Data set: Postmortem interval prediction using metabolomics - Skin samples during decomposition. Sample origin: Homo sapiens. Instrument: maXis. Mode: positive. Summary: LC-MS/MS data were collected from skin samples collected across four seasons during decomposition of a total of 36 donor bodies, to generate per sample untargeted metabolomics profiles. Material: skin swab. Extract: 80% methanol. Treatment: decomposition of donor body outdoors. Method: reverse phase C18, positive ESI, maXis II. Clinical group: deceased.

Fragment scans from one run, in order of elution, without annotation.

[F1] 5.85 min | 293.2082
very strong (>60%): m/z 293.2069
medium (5-25%): m/z 95.0736 105.0664 107.0503 127.1170 143.8605 149.0931 181.1248 184.1451 195.1393 197.0069 248.1454 249.2279 253.1459 254.1483 259.2133 275.1648 277.2111

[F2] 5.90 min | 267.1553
very strong (>60%): m/z 267.1584
medium (5-25%): m/z 95.0790 96.0303 96.0832 98.9851 112.0806 133.0884 135.0581 141.0739 147.1145 151.1140 155.1114 167.1104 185.1578 205.1247 211.1034 249.1510 251.1918

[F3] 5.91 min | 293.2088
very strong (>60%): m/z 293.2046
medium (5-25%): m/z 101.0559 105.0343 113.0627 123.0494 135.1201 141.1260 179.1234 180.0988 182.0483 195.1050 241.0586 275.1867 291.2067
weak (<5%): m/z 247.1797 275.1235 276.2434 277.2104

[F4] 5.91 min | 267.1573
very strong (>60%): m/z 267.1576
medium (5-25%): m/z 93.0698 109.1059 113.0521 133.1041 147.1174 155.0538 168.9680 181.1243 207.0488 231.1937 231.2115 232.2137 247.1800 248.1956 250.1437 250.1821
weak (<5%): m/z 226.9366

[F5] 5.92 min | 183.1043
very strong (>60%): m/z 125.0618 134.9766 159.9719
strong (25-60%): m/z 124.0462 141.9585 166.0775
medium (5-25%): m/z 165.1408

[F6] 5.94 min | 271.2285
very strong (>60%): m/z 97.0886 167.1080 215.1244 254.2114 269.1305
strong (25-60%): m/z 97.0604 99.0774 149.1326 151.1482 161.9926 166.1117 193.1604 211.0997 217.1977 225.2030 225.2287 235.1896 252.2057

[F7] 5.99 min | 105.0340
very strong (>60%): m/z 105.0345
medium (5-25%): m/z 104.6823 105.0079 105.0717
weak (<5%): m/z 105.3067

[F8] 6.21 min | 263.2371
very strong (>60%): m/z 245.2257
strong (25-60%): m/z 91.0555 97.0638 105.0662 121.1014 147.1192 149.1322 163.1452 166.1149 247.1375 247.2439
medium (5-25%): m/z 151.1129 153.1163 179.1785 189.1658 217.1843 219.2001 246.2216

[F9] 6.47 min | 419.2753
very strong (>60%): m/z 419.2752
medium (5-25%): m/z 163.0770
weak (<5%): m/z 90.0584 105.0340 139.1229 155.0467 164.0660 166.0874 177.1122 183.2114 188.0600 239.1481 256.8998 293.1312 333.1640 335.1654 353.2060 417.2546

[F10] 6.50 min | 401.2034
very strong (>60%): m/z 399.3064
strong (25-60%): m/z 163.0762 271.0800
medium (5-25%): m/z 105.0333 141.0170 164.0822 169.0120 187.0255 197.0078 215.0155 225.0757 243.0860 253.0721 299.1504 401.2092
weak (<5%): m/z 163.0396 198.0146 289.0978

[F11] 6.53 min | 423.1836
very strong (>60%): m/z 423.1841
strong (25-60%): m/z 239.1406 421.3472
medium (5-25%): m/z 86.0856 89.0638 109.1027 131.0679 133.0694 180.9793 180.9904 219.1090 233.0719 265.2120 301.1467 315.2216 365.1483 420.2787 421.2595

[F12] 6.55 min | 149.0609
very strong (>60%): m/z 149.0618
medium (5-25%): m/z 105.0341
weak (<5%): m/z 106.0071

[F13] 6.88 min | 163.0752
very strong (>60%): m/z 163.0712
medium (5-25%): m/z 105.0212 105.0349 106.0331

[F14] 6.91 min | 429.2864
very strong (>60%): m/z 179.0715 207.0635 281.1387
strong (25-60%): m/z 225.0762 355.2133
medium (5-25%): m/z 164.9877 180.0748 195.0656 197.0698 208.0684 224.9983 225.9859 227.0776 241.0724 297.0965 297.2250 299.1414 356.2200

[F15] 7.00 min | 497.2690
very strong (>60%): m/z 497.2729
strong (25-60%): m/z 261.1067 283.1796
medium (5-25%): m/z 119.0746 133.0918 142.1002 161.0681 287.1208 299.2506 443.2058 457.3212 458.3338 469.1746 477.3202 479.3727 479.4218 494.2123 495.3456

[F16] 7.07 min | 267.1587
very strong (>60%): m/z 189.0422 209.1169
strong (25-60%): m/z 193.1494

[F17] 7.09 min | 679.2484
very strong (>60%): m/z 365.1345
strong (25-60%): m/z 337.1053 677.4818
medium (5-25%): m/z 338.1151 366.1432
weak (<5%): m/z 335.1788 367.1380 677.2399

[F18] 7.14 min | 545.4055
very strong (>60%): m/z 337.1020 545.4000
medium (5-25%): m/z 117.0922 157.1305 175.1317 200.1519 215.1438 233.0802 233.1792 283.1414 294.1727 313.1924 333.2258 338.1081 366.1392 447.2542 447.3037 525.3437

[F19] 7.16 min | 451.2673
very strong (>60%): m/z 188.1511 239.1550 435.3680 449.3369
strong (25-60%): m/z 114.1079 143.1118 149.0865 171.1170 181.0954 205.1527 231.2115 233.1521 237.2432 283.2395 391.2868 404.3181 413.3212 433.3627

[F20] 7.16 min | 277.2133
very strong (>60%): m/z 277.2123
medium (5-25%): m/z 95.0542 241.1528

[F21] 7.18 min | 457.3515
very strong (>60%): m/z 457.3470
medium (5-25%): m/z 180.0706 186.1264 245.0633 245.1457 246.1581 271.1717 325.2969 409.3540 411.3113 421.3241 438.3674 439.3161 439.3525 440.3542 441.3155 455.2747 455.3228

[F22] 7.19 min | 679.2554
very strong (>60%): m/z 365.1350
strong (25-60%): m/z 337.1059 677.4797
medium (5-25%): m/z 338.1065 366.1379
weak (<5%): m/z 291.1971 337.0231 339.1172 353.2614 366.0691 367.1368

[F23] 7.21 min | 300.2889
very strong (>60%): m/z 300.2855
medium (5-25%): m/z 97.1005 100.0649 107.0872 143.0760 169.1276 190.9991 265.2429 281.1722 281.2237 282.2778 283.2269

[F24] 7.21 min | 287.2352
very strong (>60%): m/z 163.1082
strong (25-60%): m/z 93.0706 95.0764 125.0620 159.1066 199.1509 245.1796 282.2930
medium (5-25%): m/z 190.1718 213.1745 216.1698 228.1787 231.1795

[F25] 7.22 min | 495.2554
very strong (>60%): m/z 495.2553
strong (25-60%): m/z 439.1938 493.3156
medium (5-25%): m/z 142.1279 383.1269 479.3957
weak (<5%): m/z 173.1197 193.0886 195.1312 213.0941 259.0832 271.1278 323.2202 439.3103 439.4681 440.1687 492.3394 493.2332

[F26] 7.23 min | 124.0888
very strong (>60%): m/z 124.0874
medium (5-25%): m/z 123.0929
weak (<5%): m/z 124.2015

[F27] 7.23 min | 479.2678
very strong (>60%): m/z 479.2635
medium (5-25%): m/z 133.0904 167.0376 207.0995 325.1922 423.2025 459.3372 461.3593 477.2312 477.2892 477.3197
weak (<5%): m/z 240.0912 277.1743 289.2009 367.1501 423.1186 443.3505 461.3221

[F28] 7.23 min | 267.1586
very strong (>60%): m/z 267.1551
medium (5-25%): m/z 121.1019 173.1225 247.1346 249.1440 249.2327 263.0805 264.9610

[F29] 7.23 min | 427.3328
very strong (>60%): m/z 427.3274
medium (5-25%): m/z 115.0761 121.0655 135.1229 158.0995 179.0801 198.1229 203.1767 273.2260 288.2902 298.1122 299.2382 311.2372 315.9573 325.0709 341.2903 393.3652 425.2528

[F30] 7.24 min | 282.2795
very strong (>60%): m/z 282.2835
medium (5-25%): m/z 95.0824 97.0992 121.1002 123.1177 125.0986 126.9111 127.1365 128.1080 135.1028 141.1336 152.0656 164.1617 179.1817 198.2203 227.1407 247.2470 265.2602
